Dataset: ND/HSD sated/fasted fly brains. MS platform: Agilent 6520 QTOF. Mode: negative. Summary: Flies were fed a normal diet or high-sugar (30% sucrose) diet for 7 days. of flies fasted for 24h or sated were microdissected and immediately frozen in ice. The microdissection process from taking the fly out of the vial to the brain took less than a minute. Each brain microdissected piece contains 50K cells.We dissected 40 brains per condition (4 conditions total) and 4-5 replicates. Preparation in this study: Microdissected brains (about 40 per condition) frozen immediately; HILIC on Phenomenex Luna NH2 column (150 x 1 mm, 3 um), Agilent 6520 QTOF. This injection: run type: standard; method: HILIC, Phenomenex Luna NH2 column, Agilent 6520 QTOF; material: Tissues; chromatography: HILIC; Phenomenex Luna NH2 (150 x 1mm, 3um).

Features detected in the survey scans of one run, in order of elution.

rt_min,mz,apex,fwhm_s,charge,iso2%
28.65,227.200,5.6e2,14,-,-
28.67,523.702,5.0e2,8,-,-
28.68,325.019,7.1e2,39,-,-
28.70,268.156,6.8e2,33,-,-
28.70,116.962,5.1e2,5,-,-
28.73,290.911,5.2e2,12,-,-
28.75,114.928,8.5e2,6,-,-
28.75,261.061,5.9e2,11,-,-
28.75,120.042,5.8e2,16,-,-
28.75,270.939,4.9e2,8,-,-
28.77,323.025,1.1e3,6,2,-
28.77,193.054,7.5e2,9,-,-
28.77,249.029,7.3e2,7,-,-
28.77,440.872,5.9e2,30,-,-
28.77,289.912,5.4e2,12,-,-
28.80,168.965,5.8e2,12,-,-
28.82,209.070,6.7e2,23,-,-
28.85,166.023,5.0e2,15,-,-
28.87,413.825,9.3e2,26,-,-
28.87,193.057,7.1e2,10,-,-
28.87,115.077,5.6e2,11,-,-
28.88,312.902,1.1e3,7,-,-
28.88,318.887,7.0e2,17,-,-
28.88,958.967,5.2e2,14,-,-
28.90,536.808,8.4e2,71,-,-
28.90,289.907,5.6e2,12,-,-
28.90,356.993,5.0e2,22,-,-
28.92,431.834,6.4e2,23,-,-
28.92,138.937,5.7e2,16,-,-
28.92,533.818,4.7e2,8,-,-
28.93,323.523,5.3e2,20,-,-
28.95,270.936,6.4e2,6,-,-
28.95,257.925,6.3e2,25,-,-
28.95,444.861,4.8e2,14,-,-
28.95,342.006,4.6e2,15,-,-
28.97,535.809,9.3e2,53,-,-
28.97,345.013,6.5e2,8,-,-
28.98,435.082,9.9e2,30,-,-
28.98,259.920,6.5e2,9,-,-
28.98,457.829,6.4e2,17,-,-
